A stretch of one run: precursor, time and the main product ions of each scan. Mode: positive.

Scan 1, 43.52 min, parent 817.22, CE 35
354.42(320) 576.57(256) 631.34(156)
634.24(80) 641.20(742) 650.33(121)
651.36(294) 662.65(146) 748.27(122)
756.44(138) 773.54(999) 785.00(196)
790.17(270) 798.42(499) 799.76(336)

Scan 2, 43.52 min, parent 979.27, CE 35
325.40(410) 377.06(218) 379.35(377)
520.49(573) 635.10(729) 654.53(488)
675.39(448) 693.12(727) 749.32(219)
838.06(345) 853.03(999) 878.75(140)
904.90(760) 948.32(250) 962.00(458)
979.41(330)

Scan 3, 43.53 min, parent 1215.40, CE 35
609.41(505) 737.60(141) 858.56(450)
859.64(177) 918.64(356) 987.57(681)
988.45(303) 1012.73(436) 1045.64(538)
1049.58(78) 1082.94(186) 1089.89(141)
1097.62(803) 1139.94(286) 1165.54(356)
1176.36(431) 1180.26(96) 1183.16(232)
1196.23(354) 1199.10(420) 1205.20(999)

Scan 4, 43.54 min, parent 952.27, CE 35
455.95(107) 627.36(174) 684.81(133)
701.34(189) 723.99(131) 727.52(111)
740.87(170) 750.25(112) 831.46(281)
837.42(153) 843.19(197) 845.64(274)
872.70(241) 876.21(494) 884.36(129)
893.15(999) 902.30(191) 915.53(281)
916.67(465) 917.94(301) 920.50(335)
922.37(450) 930.30(892) 931.42(269)
934.22(726) 935.56(110) 939.56(348)
940.57(306)

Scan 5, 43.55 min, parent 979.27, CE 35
633.36(416) 669.27(178) 685.00(343)
699.64(516) 738.29(458) 771.96(415)
796.89(999) 803.18(435) 814.60(581)
816.92(835) 844.93(477)

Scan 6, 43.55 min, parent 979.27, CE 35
455.51(363) 460.37(252) 535.62(179)
549.71(115) 569.70(225) 630.00(299)
643.07(308) 656.55(234) 657.27(134)
686.32(880) 730.46(97) 802.01(253)
818.00(116) 874.49(307) 883.68(152)
886.03(170) 926.82(466) 947.75(904)
961.44(999) 962.41(650)

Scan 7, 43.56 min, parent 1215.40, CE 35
408.37(191) 435.35(203) 508.08(225)
574.85(379) 637.44(214) 654.68(322)
767.89(140) 769.26(268) 796.23(225)
858.20(181) 870.16(260) 911.44(333)
948.33(411) 972.61(148) 1039.50(181)
1043.64(214) 1067.57(800) 1083.31(203)
1109.54(377) 1121.50(235) 1123.82(324)
1164.06(127) 1182.27(999) 1189.15(185)
1194.85(650) 1197.93(431) 1203.10(659)

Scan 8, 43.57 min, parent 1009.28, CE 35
359.51(277) 663.45(691) 684.81(830)
750.01(577) 865.12(559) 963.68(408)
965.59(999) 967.64(320) 977.21(275)
991.76(628)

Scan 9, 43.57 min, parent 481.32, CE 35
303.21(152) 371.16(705) 427.20(123)
445.22(999) 463.29(272)

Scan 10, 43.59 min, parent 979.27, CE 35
332.19(254) 595.48(212) 641.91(272)
651.25(227) 666.10(999) 690.38(370)
733.52(739) 817.47(442) 961.50(212)

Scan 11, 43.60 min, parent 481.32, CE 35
303.19(218) 371.20(744) 427.25(130)
436.59(33) 445.20(999) 463.29(296)
465.89(21)

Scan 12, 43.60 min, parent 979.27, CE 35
339.92(178) 347.14(253) 428.31(157)
479.19(582) 480.21(305) 540.23(122)
581.23(130) 642.15(292) 686.26(115)
717.60(335) 754.75(257) 793.44(299)
817.81(512) 819.47(224) 861.78(247)
868.18(108) 883.48(234) 913.78(718)
930.32(785) 935.98(166) 936.67(358)
940.96(729) 947.23(122) 948.13(416)
952.79(253) 959.06(999) 962.42(820)
969.78(590)

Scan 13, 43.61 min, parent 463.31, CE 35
299.18(49) 301.15(494) 303.18(81)
329.09(44) 335.19(24) 353.29(20)
371.14(37) 409.26(326) 427.26(999)
445.32(735)

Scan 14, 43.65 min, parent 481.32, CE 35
303.15(190) 371.19(601) 427.25(161)
445.18(999) 463.30(338)

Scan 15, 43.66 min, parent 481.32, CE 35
303.21(178) 304.29(106) 371.20(522)
372.22(492) 427.36(89) 428.34(135)
445.19(847) 446.26(999) 463.17(253)
464.29(334)

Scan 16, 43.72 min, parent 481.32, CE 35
303.23(163) 304.23(147) 371.22(408)
372.28(541) 427.19(76) 428.13(107)
445.20(528) 446.19(999) 463.17(203)
464.29(320)

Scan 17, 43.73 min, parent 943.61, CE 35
499.16(287) 501.53(256) 585.50(230)
601.26(313) 625.88(250) 784.30(255)
788.67(258) 844.60(192) 849.28(140)
881.42(682) 907.49(461) 908.86(829)
911.87(229) 925.47(150) 932.04(999)
943.53(238)

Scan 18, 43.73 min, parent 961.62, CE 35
311.07(365) 495.32(292) 520.48(348)
611.55(783) 663.39(920) 690.40(598)
713.22(622) 782.73(750) 840.55(999)
843.33(558) 879.13(534) 889.04(534)
890.66(577) 917.29(453) 919.05(199)
925.68(394) 927.38(979) 940.66(305)
943.48(432)

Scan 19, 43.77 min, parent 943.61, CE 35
341.13(61) 493.72(178) 495.22(72)
500.12(182) 648.66(138) 650.97(222)
699.43(314) 730.39(193) 767.40(54)
786.39(46) 822.10(246) 826.30(120)
859.30(31) 893.27(104) 899.55(999)
911.31(124) 923.56(435) 925.17(43)

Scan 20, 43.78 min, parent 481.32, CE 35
303.22(150) 304.27(81) 371.23(591)
372.31(531) 427.10(120) 428.24(170)
445.22(999) 446.20(880) 463.22(250)
464.37(263) 473.05(23)

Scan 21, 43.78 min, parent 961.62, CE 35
279.95(200) 442.62(248) 564.47(248)
600.22(337) 623.56(152) 696.28(248)
715.21(98) 791.00(99) 848.64(378)
853.23(419) 886.36(337) 894.70(801)
901.67(105) 906.40(999) 929.47(336)
943.45(132) 948.99(561)

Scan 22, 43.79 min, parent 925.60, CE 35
370.95(193) 414.13(58) 579.26(157)
602.08(470) 740.28(132) 851.94(64)
857.00(443) 871.98(151) 881.52(94)
883.23(391) 889.56(220) 893.47(280)
894.22(848) 898.01(305) 900.79(275)
901.77(838) 903.21(52) 906.33(464)
908.02(612) 912.44(999) 925.80(64)

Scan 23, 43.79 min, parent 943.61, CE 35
394.49(23) 640.36(43) 779.66(23)
785.88(49) 814.40(43) 821.10(28)
866.54(26) 887.11(133) 888.50(42)
894.59(30) 901.09(74) 903.79(36)
905.18(37) 912.48(55) 916.13(88)
922.62(139) 925.71(117) 926.32(240)
926.97(52) 929.14(999) 932.66(78)
933.74(36)

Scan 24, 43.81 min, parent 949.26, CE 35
308.98(189) 389.31(284) 414.48(174)
431.36(68) 497.35(81) 565.83(399)
601.05(116) 626.47(74) 639.80(99)
647.41(140) 705.58(190) 706.49(511)
847.36(290) 916.60(117) 930.91(176)
931.63(999)

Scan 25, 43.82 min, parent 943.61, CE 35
624.70(182) 696.28(164) 739.30(43)
829.50(118) 867.36(136) 875.84(67)
898.41(62) 899.24(53) 909.80(53)
911.40(109) 912.40(999) 926.25(58)
943.56(67)

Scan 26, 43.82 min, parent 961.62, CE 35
328.18(365) 387.26(726) 422.28(310)
549.48(511) 559.27(432) 564.52(158)
621.40(282) 628.06(999) 717.66(158)
744.58(213) 751.54(306) 777.66(418)
785.36(624) 799.34(144) 875.03(586)
904.03(116) 912.75(919) 917.52(210)
925.34(611) 929.69(397) 930.76(352)
938.98(597) 939.94(293) 943.22(593)

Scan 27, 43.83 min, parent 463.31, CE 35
300.37(37) 301.22(159) 302.16(361)
303.28(25) 304.23(61) 330.22(38)
410.25(342) 428.28(999) 446.21(344)

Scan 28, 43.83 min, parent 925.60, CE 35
383.24(579) 435.27(573) 621.16(535)
694.21(371) 716.47(717) 749.20(605)
769.66(261) 839.50(999) 879.61(128)
889.38(618) 901.88(152)

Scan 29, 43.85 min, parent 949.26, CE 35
393.28(999) 733.08(395) 862.30(330)

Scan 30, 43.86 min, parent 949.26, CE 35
309.00(122) 388.98(149) 389.98(374)
473.90(145) 479.15(272) 513.36(111)
641.68(158) 734.25(147) 739.93(198)
774.12(144) 778.95(160) 785.86(213)
787.32(215) 788.25(219) 804.33(198)
810.56(201) 837.08(170) 855.72(284)
867.46(325) 874.32(186) 878.18(467)
900.22(152) 914.39(288) 918.19(999)
922.34(390) 931.16(84) 934.06(186)
949.39(85)

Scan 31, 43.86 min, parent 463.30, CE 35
300.09(33) 301.17(165) 302.20(333)
303.26(29) 304.25(71) 330.21(34)
372.26(22) 410.24(399) 428.18(999)
446.29(416)

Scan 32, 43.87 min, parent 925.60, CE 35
406.41(343) 459.52(221) 480.78(207)
497.30(57) 610.90(130) 736.19(91)
833.29(233) 846.88(164) 889.16(206)
893.39(321) 896.98(125) 907.02(999)
925.93(203)

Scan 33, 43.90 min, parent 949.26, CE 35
451.41(185) 583.95(117) 625.40(999)
642.29(166) 653.52(260) 659.05(194)
708.51(168) 727.36(61) 787.44(152)
842.65(321) 917.51(573) 921.87(258)
931.21(266)

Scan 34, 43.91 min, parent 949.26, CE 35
359.31(55) 388.98(84) 390.47(56)
471.20(123) 479.06(84) 480.10(192)
558.33(93) 613.25(91) 617.37(72)
634.36(57) 643.29(61) 705.52(57)
728.59(143) 733.14(146) 735.26(61)
742.63(58) 782.16(55) 786.37(66)
793.17(57) 852.43(145) 862.78(63)
874.17(119) 902.06(87) 906.67(84)
911.92(66) 918.39(999) 932.05(126)
934.01(72)

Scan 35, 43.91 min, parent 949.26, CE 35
439.36(70) 461.99(176) 479.19(101)
481.00(258) 569.64(138) 572.24(63)
583.07(229) 687.00(166) 704.62(162)
708.53(67) 756.42(66) 771.47(146)
777.56(81) 789.35(214) 807.55(230)
820.24(204) 827.55(257) 859.56(124)
869.52(95) 873.19(294) 875.44(119)
892.96(142) 907.12(118) 912.80(76)
919.34(999) 932.16(356) 933.45(323)
934.35(169)

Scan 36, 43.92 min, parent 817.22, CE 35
289.15(30) 309.19(411) 332.13(83)
347.15(999) 467.11(20) 470.91(65)
491.40(35) 509.09(37) 550.64(32)
551.36(48) 552.43(48) 647.14(38)
652.50(22) 741.31(55) 746.91(23)
754.97(46) 773.33(93) 785.08(42)
789.31(55) 798.57(60) 799.30(330)
800.23(44)

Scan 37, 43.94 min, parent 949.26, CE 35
309.11(156) 310.28(145) 348.10(51)
389.18(133) 390.22(153) 444.13(65)
479.11(118) 480.30(185) 496.46(117)
537.57(93) 603.11(94) 642.03(147)
666.28(98) 733.36(78) 734.59(136)
788.17(55) 789.24(136) 794.42(92)
798.26(76) 803.92(98) 859.49(79)
867.55(71) 883.83(309) 900.44(107)
901.50(95) 905.31(64) 918.35(999)
932.20(92)

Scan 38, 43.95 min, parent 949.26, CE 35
389.18(125) 396.12(132) 481.11(97)
509.40(146) 522.41(186) 587.87(307)
602.29(103) 615.97(165) 675.17(255)
734.25(120) 771.46(252) 777.87(116)
799.57(133) 811.76(120) 814.92(148)
828.03(333) 838.24(113) 850.23(415)
874.61(163) 875.47(239) 901.90(94)
911.39(181) 915.44(269) 918.26(258)
919.36(999) 928.23(236) 933.38(399)
934.48(176)

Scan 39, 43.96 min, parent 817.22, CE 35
309.23(288) 347.29(167) 389.20(114)
477.54(118) 492.16(116) 568.23(118)
571.49(70) 582.45(97) 585.87(486)
595.98(50) 604.31(117) 653.89(269)
655.46(267) 673.15(82) 677.44(82)
703.54(81) 710.94(309) 726.72(85)
741.25(113) 757.58(118) 759.40(324)
773.35(198) 776.39(94) 778.95(445)
780.96(355) 795.75(421) 798.28(999)
799.70(213)

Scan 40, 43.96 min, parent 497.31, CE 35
207.07(21) 265.13(158) 269.22(31)
281.12(22) 283.20(78) 299.22(25)
301.08(68) 317.13(50) 319.18(132)
325.18(38) 343.15(35) 351.24(98)
363.26(73) 369.26(217) 387.19(420)
389.23(48) 407.35(205) 425.29(498)
443.22(999) 461.27(641) 479.27(249)

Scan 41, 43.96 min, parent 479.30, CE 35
281.06(34) 299.16(36) 301.09(29)
303.20(36) 317.23(374) 318.63(23)
329.26(25) 343.30(36) 345.31(40)
347.23(35) 373.29(34) 387.34(31)
389.20(45) 407.30(80) 425.26(299)
443.22(999) 461.17(730)

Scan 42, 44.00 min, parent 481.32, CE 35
303.25(160) 318.17(23) 371.21(696)
409.31(30) 426.68(23) 427.33(155)
445.27(999) 462.24(21) 463.30(259)

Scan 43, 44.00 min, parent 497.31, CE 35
207.04(23) 265.05(112) 281.18(23)
283.04(82) 299.26(29) 301.17(106)
311.20(23) 317.05(46) 319.26(121)
325.26(30) 327.12(28) 335.32(30)
343.24(46) 345.16(32) 351.28(111)
363.22(96) 369.21(169) 387.22(434)
389.30(44) 397.33(23) 405.33(28)
407.29(148) 425.32(439) 443.26(999)
461.25(608) 479.21(216)

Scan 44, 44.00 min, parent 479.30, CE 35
317.13(332) 319.27(30) 327.21(39)
343.27(43) 345.15(29) 371.29(26)
373.27(29) 387.19(31) 389.32(27)
407.33(46) 425.32(213) 443.25(999)
461.28(674)

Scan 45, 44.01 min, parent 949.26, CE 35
475.26(151) 479.21(338) 577.23(156)
618.49(139) 724.40(289) 745.54(291)
774.90(118) 788.91(156) 795.39(111)
822.53(242) 828.77(196) 846.28(132)
852.38(260) 869.50(184) 872.65(138)
874.84(295) 880.36(557) 906.17(296)
914.70(375) 918.70(492) 919.40(877)
930.50(774) 931.23(123) 932.21(290)
933.20(251) 936.62(999) 938.96(363)
939.59(475)

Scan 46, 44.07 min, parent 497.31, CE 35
206.91(20) 265.13(115) 269.09(26)
281.04(28) 283.19(91) 299.20(27)
301.10(99) 311.20(33) 317.20(39)
319.21(126) 325.25(29) 327.20(23)
335.22(34) 343.19(59) 345.28(44)
351.16(129) 363.18(103) 369.23(185)
387.22(414) 389.27(56) 397.21(23)
407.32(153) 425.22(428) 443.17(999)
461.30(627) 479.31(234)

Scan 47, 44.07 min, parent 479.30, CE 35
231.28(21) 239.11(20) 279.18(21)
281.23(63) 297.30(20) 299.21(27)
301.18(29) 311.23(27) 317.23(781)
318.30(90) 319.15(23) 323.13(24)
325.24(27) 327.33(48) 333.22(24)
343.38(46) 345.12(47) 349.38(21)
361.22(27) 369.33(44) 386.97(35)
401.90(24) 407.26(86) 425.24(448)
443.24(999) 449.97(33) 461.31(730)
470.59(56)

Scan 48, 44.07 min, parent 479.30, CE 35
303.16(136) 317.17(24) 318.20(47)
371.18(663) 408.44(22) 426.26(27)
427.27(143) 444.30(210) 445.26(999)
462.30(87) 463.23(324)

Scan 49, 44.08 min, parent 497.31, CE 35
265.10(84) 266.16(64) 283.01(35)
284.14(53) 301.14(31) 302.16(46)
312.21(25) 319.17(36) 320.15(78)
344.27(46) 351.26(29) 352.27(99)
363.17(26) 364.12(76) 369.24(38)
370.25(179) 380.22(23) 387.22(110)
388.19(414) 390.19(31) 408.29(169)
426.13(482) 443.35(151) 444.24(999)
461.23(95) 462.20(684) 479.34(26)
480.23(271)

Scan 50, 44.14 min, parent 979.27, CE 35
278.08(78) 573.98(185) 591.95(369)
671.58(174) 722.59(62) 771.48(225)
799.82(231) 817.42(405) 831.64(262)
844.03(999) 852.09(127) 855.66(251)
876.53(84) 884.33(726) 917.26(127)
947.16(246) 956.97(134) 961.50(172)

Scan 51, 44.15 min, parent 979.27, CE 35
340.25(588) 388.91(379) 436.00(287)
462.95(308) 475.43(229) 478.96(743)
501.20(379) 592.82(242) 609.32(469)
675.24(503) 694.32(254) 720.26(217)
784.51(252) 817.11(228) 847.95(386)
849.47(369) 868.41(240) 892.36(322)
917.33(874) 918.91(832) 919.80(568)
933.46(355) 934.57(486) 944.88(531)
948.57(369) 952.49(999) 959.49(790)
962.17(577)

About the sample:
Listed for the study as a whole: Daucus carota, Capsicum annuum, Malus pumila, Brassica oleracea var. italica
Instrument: LTQ-FT (Thermo Fisher Scientific)
Run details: tissue: shoot; organism: Spinacia oleracea; isolate: KDRI2022_SE62_KP013
Study: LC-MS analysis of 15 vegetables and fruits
